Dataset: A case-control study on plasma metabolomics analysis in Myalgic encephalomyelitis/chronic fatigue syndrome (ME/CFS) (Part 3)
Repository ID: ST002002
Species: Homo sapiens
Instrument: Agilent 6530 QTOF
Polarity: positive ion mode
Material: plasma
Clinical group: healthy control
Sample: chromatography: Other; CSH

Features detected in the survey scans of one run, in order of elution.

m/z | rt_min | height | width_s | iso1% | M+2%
206.090 | 9.48 | 4.3e3 | 36 | - | -
968.771 | 9.48 | 3.5e3 | 5 | 76 | -
766.691 | 9.49 | 2.4e3 | 4 | - | -
454.234 | 9.50 | 2.7e3 | 14 | - | -
150.026 | 9.51 | 3.0e3 | 2 | - | -
199.173 | 9.51 | 3.8e3 | 26 | - | -
924.788 | 9.51 | 2.8e3 | 9 | - | -
344.233 | 9.51 | 2.5e3 | 6 | - | -
281.164 | 9.51 | 2.2e3 | 8 | - | -
194.118 | 9.52 | 4.2e3 | 22 | - | -
275.275 | 9.52 | 3.6e3 | 30 | - | -
230.141 | 9.52 | 3.2e3 | 13 | - | -
140.903 | 9.52 | 2.8e3 | 7 | - | -
467.243 | 9.52 | 2.4e3 | 17 | - | -
254.824 | 9.53 | 2.4e3 | 19 | - | -
862.778 | 9.54 | 3.8e3 | 8 | - | -
566.946 | 9.54 | 3.6e3 | 46 | - | -
411.181 | 9.54 | 2.8e3 | 18 | - | -
882.752 | 9.54 | 2.2e3 | 10 | 71 | -
856.738 | 9.55 | 3.7e3 | 9 | 61 | -
154.122 | 9.55 | 2.3e3 | 5 | - | -
269.252 | 9.56 | 2.9e3 | 6 | - | -
242.126 | 9.56 | 3.3e3 | 6 | - | -
153.137 | 9.57 | 4.8e3 | 37 | - | -
256.820 | 9.57 | 3.7e3 | 6 | - | -
275.275 | 9.58 | 4.5e3 | 40 | - | -
302.143 | 9.58 | 3.4e3 | 5 | 35 | -
948.788 | 9.59 | 4.8e3 | 8 | - | -
979.847 | 9.59 | 2.9e3 | 17 | - | -
592.947 | 9.59 | 2.8e3 | 7 | - | -
906.754 | 9.59 | 2.8e3 | 5 | 57 | -
544.920 | 9.59 | 2.6e3 | 21 | - | -
664.451 | 9.60 | 2.1e3 | 2 | - | -
902.815 | 9.61 | 8.0e3 | 7 | 53 | -
874.777 | 9.61 | 2.3e3 | 7 | - | -
823.681 | 9.62 | 2.9e3 | 5 | - | -
566.942 | 9.62 | 2.7e3 | 3 | - | -
230.139 | 9.63 | 3.7e3 | 17 | - | -
269.247 | 9.63 | 2.7e3 | 4 | - | -
167.151 | 9.63 | 2.3e3 | 4 | - | -
